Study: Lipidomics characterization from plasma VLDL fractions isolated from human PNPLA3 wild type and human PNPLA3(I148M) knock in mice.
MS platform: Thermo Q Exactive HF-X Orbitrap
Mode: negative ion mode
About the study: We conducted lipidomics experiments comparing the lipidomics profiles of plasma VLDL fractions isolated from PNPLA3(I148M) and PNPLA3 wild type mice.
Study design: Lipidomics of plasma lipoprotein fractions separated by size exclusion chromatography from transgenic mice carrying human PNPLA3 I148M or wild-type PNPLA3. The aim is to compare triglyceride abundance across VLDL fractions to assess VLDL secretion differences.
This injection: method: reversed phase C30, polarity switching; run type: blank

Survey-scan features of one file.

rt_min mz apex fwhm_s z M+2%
2.23 253.0826 6.0e4 21 - -
2.26 229.0374 6.1e4 14 - -
2.27 249.0020 2.0e5 16 - -
2.27 435.8049 6.7e4 22 - -
2.32 1765.9476 1.2e5 17 - -
2.32 378.9199 6.1e4 40 - -
2.33 483.9222 8.9e4 6 - -
2.33 1365.9732 7.2e4 71 - -
2.35 232.9320 6.0e4 11 - -
2.36 224.9759 1.1e5 21 - -
2.36 313.9144 7.0e4 12 - -
2.39 208.0726 7.2e4 25 - -
2.44 297.1533 6.8e4 5 - -
2.45 248.9324 7.9e4 5 - -
2.47 248.9451 1.6e5 8 - -
2.48 226.9655 6.3e4 11 - -
2.50 1665.9533 2.0e5 8 - -
2.50 1865.9437 1.3e5 15 - -
2.53 229.0506 6.4e4 10 - -
2.53 316.9486 6.0e4 8 - -
2.54 224.9729 9.9e4 16 - -
2.56 485.1400 7.9e4 9 - -
2.56 245.9891 6.3e4 30 - -
2.56 394.8179 6.0e4 17 - -
2.57 250.1602 7.7e4 49 - -
2.57 247.7950 6.2e4 27 - -
2.59 335.8917 6.1e4 30 - -
2.60 346.9958 6.2e4 13 - -
2.60 448.7664 6.1e4 14 - -
2.62 249.2136 1.4e5 17 - -
2.62 248.9321 8.4e4 7 - -
2.62 522.9105 7.0e4 27 - -
2.63 249.1168 7.5e4 30 - -
2.63 229.9041 7.5e4 33 - -
2.65 436.9023 7.5e4 35 - -
2.65 208.0726 6.1e4 25 - -
2.66 1765.9463 1.1e5 12 - -
2.66 506.8722 6.4e4 29 - -
2.71 229.0505 6.1e4 9 - -
2.71 524.8492 6.0e4 8 - -
2.74 435.8049 6.6e4 21 - -
2.74 472.9113 6.3e4 26 - -
2.75 249.2203 8.1e4 17 - -
2.77 249.1206 5.9e4 8 - -
2.78 486.9522 7.6e4 27 - -
2.83 335.8917 6.3e4 4 - -
2.84 226.9656 8.1e4 16 - -
2.86 320.8871 6.8e4 7 - -
2.87 585.9820 8.0e4 11 - -
2.87 645.0737 7.8e4 11 - -
2.87 492.8563 7.2e4 23 - -
2.89 578.0864 8.3e4 11 - -
2.89 249.2200 6.6e4 6 - -
2.90 596.0106 1.3e5 12 1 53
2.90 551.0865 9.7e4 12 - -
2.90 272.8990 7.9e4 15 - -
2.90 392.9489 6.5e4 23 - -
2.90 378.9199 6.2e4 17 - -
2.91 1865.9399 6.2e4 6 - -
2.93 534.9314 6.6e4 70 - -
2.93 247.7955 6.2e4 14 - -
2.96 606.0396 7.3e4 11 - -
2.96 540.9240 6.3e4 5 - -
2.97 587.9792 1.0e5 11 - -
2.97 249.1174 7.5e4 13 - -
2.97 232.9319 6.2e4 4 - -
2.99 248.9495 2.0e5 87 - -
2.99 577.0860 1.7e5 13 - -
2.99 624.8593 7.5e4 52 - -
2.99 229.0508 7.0e4 24 - -
2.99 490.8590 6.0e4 8 - -
3.00 224.9684 1.1e5 26 - -
3.02 556.8717 7.6e4 16 - -
3.02 602.8545 6.2e4 5 - -
3.02 436.9023 6.1e4 33 - -
3.03 339.2005 1.5e5 20 - -
3.03 320.8868 6.9e4 5 - -
3.03 245.9891 5.9e4 11 - -
3.05 312.0429 6.6e4 34 - -
3.06 250.1601 8.2e4 106 - -
3.06 242.1766 6.1e4 25 - -
3.08 540.9236 6.3e4 31 - -
3.09 224.9635 1.1e5 5 - -
3.09 229.0375 7.1e4 27 - -
3.09 640.8103 6.5e4 26 - -
3.12 212.9790 7.2e4 22 - -
3.12 838.9473 6.5e4 11 - -
3.12 207.9760 6.4e4 14 - -
3.14 394.8911 8.9e4 114 - -
3.14 346.9953 6.1e4 12 - -
3.17 576.8824 7.5e4 8 - -
3.18 602.8546 6.2e4 7 - -
3.18 208.0726 6.1e4 12 - -
3.20 249.2132 1.2e5 21 - -
3.20 548.8830 7.6e4 13 - -
3.21 248.7307 2.1e5 9 - -
3.23 249.2204 1.1e5 6 - -
3.23 314.0219 6.4e4 12 - -
3.27 224.9630 1.1e5 9 - -
3.27 248.8263 8.0e4 21 - -
3.29 245.9891 6.9e4 13 - -
3.30 616.8699 5.9e4 5 - -
3.35 652.8288 6.7e4 20 - -
3.35 301.5262 6.1e4 22 - -
3.36 247.7946 6.3e4 20 - -
3.38 590.8979 6.6e4 7 - -
3.38 232.9321 6.3e4 5 - -
3.42 394.8179 7.9e4 12 - -
3.43 249.0097 1.1e5 4 - -
3.46 203.0600 6.8e4 26 - -
3.48 281.0837 7.1e4 9 - -
3.48 365.8846 5.9e4 14 - -
3.52 1865.9419 6.3e4 21 - -
3.54 212.9789 6.7e4 19 - -
3.55 249.2199 1.2e5 17 - -
3.55 506.8724 7.4e4 38 - -
3.60 248.8298 8.7e4 45 - -
3.60 203.0600 6.1e4 7 - -
3.61 229.9042 6.1e4 9 - -
3.63 249.1155 6.3e4 7 - -
3.63 371.9015 6.0e4 11 - -
3.64 437.8029 6.3e4 6 - -
3.66 248.9372 1.4e5 4 - -
3.66 224.9631 1.1e5 17 - -
3.66 235.9331 7.9e4 8 - -
3.66 272.8987 7.2e4 25 - -
3.66 242.1766 6.5e4 6 - -
3.67 247.1054 8.4e4 15 - -
3.67 642.8075 6.3e4 20 - -
3.69 561.8787 1.2e5 55 - -
3.69 246.8527 6.6e4 6 - -
3.69 312.9214 6.3e4 9 - -
3.70 472.9110 7.4e4 30 - -
3.72 492.8562 7.7e4 50 - -
3.73 844.9488 8.2e4 84 - -
3.73 436.9023 6.4e4 20 - -
3.73 588.8358 6.4e4 24 - -
3.79 269.9168 8.1e4 20 - -
3.79 640.8105 6.9e4 31 - -
3.81 486.9524 1.0e5 18 - -
3.82 226.9655 7.2e4 24 - -
3.82 616.8703 5.9e4 18 - -
3.84 490.8590 8.3e4 61 - -
3.84 239.0671 6.2e4 18 - -
3.85 326.9037 8.6e4 36 - -
3.85 320.8870 7.2e4 8 - -
3.88 582.9095 9.0e4 47 - -
3.88 212.9649 6.6e4 17 - -
3.88 236.1057 6.2e4 22 - -
3.90 634.8807 6.8e4 21 - -
3.91 437.8030 7.8e4 7 - -
3.91 560.8514 6.7e4 15 - -
3.91 1265.9814 6.3e4 9 - -
3.93 224.9571 1.3e5 24 - -
3.93 229.0375 7.8e4 23 - -
3.93 203.0600 7.7e4 19 - -
3.93 248.8507 7.1e4 8 - -
3.94 480.9612 7.1e4 22 - -
3.94 584.8410 6.4e4 25 - -
3.95 242.1765 6.8e4 6 - -
4.01 610.8431 7.6e4 122 - -
4.01 384.9355 6.4e4 9 - -
4.03 472.9109 7.6e4 18 - -
4.03 248.8265 7.6e4 20 - -
4.04 456.8981 8.5e4 19 - -
4.04 522.9103 7.5e4 48 - -
4.04 1265.9807 7.0e4 16 - -
4.06 602.8540 8.9e4 45 - -
4.06 247.1054 7.0e4 15 - -
4.07 312.9215 7.3e4 23 - -
4.07 616.8701 6.7e4 28 - -
4.07 590.8983 6.2e4 6 - -
4.10 247.7950 8.8e4 59 - -
4.10 470.9133 6.4e4 22 - -
4.10 573.8911 6.4e4 8 - -
4.12 456.7976 7.1e4 13 - -
4.12 246.8528 6.9e4 8 - -
4.13 249.1189 8.9e4 57 - -
4.13 242.1766 7.0e4 18 - -
4.13 838.9478 6.3e4 6 - -
4.15 229.0081 8.2e4 55 - -
4.15 245.9890 8.2e4 24 - -
4.15 371.9015 6.0e4 5 - -
4.16 249.2128 1.4e5 24 - -
4.16 356.8888 8.8e4 39 - -
4.16 480.9610 7.8e4 20 - -
4.16 504.8772 6.6e4 46 - -
4.16 269.9169 6.4e4 11 - -
4.19 281.0836 8.5e4 10 - -
4.21 658.8200 7.8e4 62 - -
4.22 652.1060 7.3e4 11 - -
4.25 660.0009 1.0e5 11 - -
4.25 316.9486 9.8e4 10 - -
4.25 229.0375 7.8e4 7 - -
4.25 638.8124 7.2e4 39 - -
4.27 224.9563 1.2e5 13 - -
4.28 625.1060 1.0e5 10 1 -
4.28 282.9428 8.4e4 57 - -
4.28 262.9897 7.8e4 21 - -
4.30 212.9790 7.2e4 20 - -
4.30 693.0933 6.5e4 5 - -
4.31 651.1055 1.6e5 12 - -
4.31 670.0303 1.1e5 13 1 -
4.31 588.8357 6.8e4 34 - -
4.33 719.0918 8.1e4 11 - -
4.33 472.9106 6.7e4 12 - -
4.34 661.9988 9.2e4 10 - -
4.34 229.0508 7.3e4 9 - -
4.34 249.0143 6.8e4 8 - -
4.34 316.9611 6.4e4 6 - -
4.34 301.5248 6.2e4 10 - -
4.35 249.0233 1.4e5 35 - -
4.35 542.8539 7.8e4 108 - -
4.35 653.1030 7.1e4 7 - -
4.35 1265.9809 6.7e4 12 - -
4.35 572.8227 6.0e4 8 - -
4.37 844.9489 9.8e4 7 - -
4.37 215.8683 9.4e4 59 - -
4.37 248.9281 6.8e4 7 - -
4.37 556.8711 6.5e4 19 - -
4.38 494.8530 7.1e4 75 - -
4.40 246.8528 7.0e4 14 - -
4.40 212.8953 6.7e4 11 - -
4.40 560.8513 6.1e4 7 - -
4.41 1365.9752 7.7e4 7 - -
4.43 224.9517 1.2e5 21 - -
4.44 310.9313 1.1e5 46 - -
4.44 359.9030 8.8e4 17 - -
4.44 258.9165 8.4e4 28 - -
4.46 446.9067 6.8e4 13 - -
4.47 281.0838 6.6e4 7 - -
4.47 282.9429 6.2e4 12 - -
4.49 207.8367 8.3e4 14 - -
4.49 229.0375 7.2e4 13 - -
4.49 212.9649 6.4e4 10 - -
4.53 248.9456 1.2e5 5 - -
4.55 838.9478 7.0e4 32 - -
4.55 472.9107 6.4e4 18 - -
4.55 584.8412 6.3e4 12 - -
4.56 326.2704 1.8e5 10 - -
4.56 460.8921 8.2e4 43 - -
4.58 208.0726 6.8e4 45 - -
4.58 227.7934 6.1e4 8 - -
4.59 508.8935 1.0e5 64 - -
4.61 248.8300 9.8e4 23 - -
4.62 540.9241 8.0e4 25 - -
4.64 616.8705 8.1e4 5 - -
4.64 281.0837 7.9e4 7 - -
4.65 245.9891 8.0e4 34 - -
4.67 312.9215 7.6e4 46 - -
4.67 212.9789 7.1e4 11 - -
4.73 212.9648 7.0e4 8 - -
4.74 1765.9464 1.7e5 4 - -
4.74 584.8409 6.3e4 12 - -
4.76 226.9655 7.4e4 34 - -
4.76 247.7951 6.8e4 12 - -
4.77 248.8309 8.6e4 13 - -
4.77 207.8367 6.8e4 12 - -
4.79 522.9104 7.8e4 69 - -
4.80 517.9219 6.0e4 5 - -
4.81 267.9191 6.9e4 39 - -
4.83 490.8589 1.0e5 94 - -
4.83 572.8222 6.3e4 10 - -
4.84 1865.9368 1.1e5 17 - -
4.84 258.9164 9.1e4 9 - -
4.84 471.9428 6.6e4 12 - -
4.86 508.8696 8.0e4 25 - -
4.86 316.9486 8.0e4 45 - -
4.87 1565.9609 1.5e5 11 - -
4.87 224.9480 1.2e5 19 - -
4.87 314.0219 9.8e4 20 - -
4.87 229.0505 7.8e4 14 - -
4.87 481.9239 7.2e4 88 - -
4.87 844.9492 6.8e4 21 - -
4.89 460.8922 8.3e4 45 - -
4.89 235.9332 7.6e4 4 - -
4.89 326.9035 6.9e4 6 - -
4.89 576.8826 6.6e4 4 - -
4.90 242.1766 8.1e4 40 - -
4.92 229.0375 8.2e4 15 - -
4.93 359.9028 9.1e4 20 - -
4.98 248.9495 2.1e5 12 - -
4.98 249.2194 1.2e5 24 - -
4.99 249.1171 9.3e4 53 - -
5.02 590.8980 9.1e4 28 - -
5.02 235.9333 7.3e4 8 - -
5.02 247.1054 6.8e4 7 - -
5.02 208.0726 6.7e4 23 - -
5.02 576.8830 6.5e4 13 - -
5.04 258.9165 9.0e4 18 - -
5.05 584.8412 8.4e4 27 - -
5.08 1365.9742 9.2e4 71 - -
5.08 247.9836 8.3e4 15 - -
5.10 245.9890 7.2e4 7 - -
5.13 248.8276 9.3e4 31 - -
5.16 621.8688 7.7e4 10 - -
5.16 1265.9835 7.1e4 10 - -
5.17 331.9728 7.1e4 9 - -
5.17 281.0837 6.9e4 31 - -
5.17 480.9608 6.6e4 11 - -
5.17 668.8420 6.4e4 13 - -
5.19 356.8881 8.3e4 18 - -
5.19 534.8669 8.0e4 24 - -
5.19 844.9488 7.4e4 6 - -
5.19 574.8191 6.4e4 19 - -
5.20 247.7949 7.0e4 25 - -
5.22 1765.9467 1.4e5 4 - -
5.22 616.8701 9.0e4 47 - -
5.22 314.0220 6.8e4 23 - -
5.22 560.8515 6.3e4 4 - -
5.23 224.9439 1.2e5 29 - -
5.25 472.9110 7.4e4 64 - -
5.29 248.8268 8.7e4 13 - -
5.29 272.8988 6.0e4 7 - -
5.30 394.8913 9.7e4 29 - -
5.32 265.0717 8.0e4 47 - -
5.32 245.9890 7.6e4 24 - -
5.32 242.1766 6.8e4 20 - -
5.32 267.9192 6.0e4 4 - -
5.33 235.9192 7.4e4 7 - -
5.33 205.8394 6.9e4 17 - -
5.33 247.7950 6.6e4 4 - -
5.35 249.2128 1.3e5 16 - -
5.35 212.9649 6.5e4 14 - -
5.38 548.8835 6.9e4 6 - -
5.39 590.8981 9.1e4 11 - -
5.39 352.8543 7.9e4 16 - -
5.39 540.9238 7.7e4 37 - -
5.39 359.9029 6.8e4 13 - -
5.39 384.9360 6.0e4 10 - -
5.44 248.9379 1.7e5 11 - -
5.44 229.0375 8.3e4 26 - -
5.44 212.9790 6.9e4 58 - -
5.45 237.9308 8.5e4 41 - -
5.45 638.8130 8.4e4 53 - -
5.45 214.8792 7.8e4 49 - -
5.45 600.9195 6.0e4 10 - -
5.47 576.8828 7.3e4 22 - -
5.47 235.9333 7.2e4 6 - -
5.47 542.8535 6.8e4 20 - -
5.47 262.9896 6.4e4 20 - -
5.47 248.8506 6.2e4 6 - -
5.48 248.8272 8.6e4 4 - -
5.50 226.9656 8.4e4 33 - -
5.50 249.1167 7.5e4 9 - -
5.50 574.8187 6.8e4 12 - -
5.53 584.8412 7.4e4 11 - -
5.53 212.9649 6.7e4 4 - -
5.53 554.9392 6.0e4 7 - -
5.54 250.1602 9.1e4 52 - -
5.54 356.8881 7.8e4 8 - -
5.56 486.9524 8.5e4 32 - -
5.59 602.8541 9.9e4 42 - -
5.59 508.8932 7.3e4 57 - -
5.60 265.0717 9.9e4 28 - -
5.60 248.7758 6.4e4 7 - -
5.62 394.8180 7.7e4 9 - -
5.62 229.0508 7.5e4 5 - -
5.65 326.9037 9.4e4 37 - -
5.65 572.8222 6.4e4 9 - -
5.66 249.0089 1.4e5 6 - -
5.68 282.9429 7.9e4 47 - -
5.68 636.8782 6.9e4 11 - -
5.68 522.9103 6.8e4 20 - -
5.68 480.9609 6.2e4 28 - -
5.68 573.8914 5.9e4 13 - -
5.69 242.1766 6.6e4 12 - -
5.71 249.0142 8.5e4 11 - -
5.71 590.8982 7.8e4 12 - -
5.72 616.8702 8.8e4 14 - -
5.72 226.8008 8.1e4 77 - -
5.72 844.9483 6.8e4 13 - -
5.73 245.9889 1.0e5 5 - -
5.73 247.9835 8.6e4 44 - -
5.73 229.0081 7.1e4 42 - -
5.73 249.1163 6.9e4 5 - -
5.76 262.9895 6.9e4 7 - -
5.79 281.0836 7.5e4 22 - -
5.79 1265.9803 7.1e4 9 - -
5.81 248.8272 8.7e4 12 - -
5.82 326.9037 7.0e4 11 - -
5.84 248.8302 1.0e5 49 - -
5.84 556.8712 9.4e4 33 - -
5.85 235.9192 8.4e4 5 - -
5.85 209.9264 7.1e4 34 - -
5.88 224.9426 1.0e5 7 - -
5.88 636.8780 6.8e4 8 - -
5.88 301.5264 6.3e4 19 - -
5.90 248.9325 9.4e4 4 - -
5.91 224.9377 1.3e5 16 - -
5.91 258.9166 9.9e4 40 - -
5.91 634.8809 9.4e4 76 - -
5.91 229.0375 8.2e4 19 - -
5.91 540.9238 7.6e4 9 - -
5.91 838.9486 6.3e4 12 - -
5.94 582.9093 1.2e5 28 - -
5.94 215.8683 8.9e4 28 - -
5.94 235.9333 7.7e4 9 - -
5.94 480.9608 7.0e4 9 - -
5.94 262.9897 6.9e4 18 - -
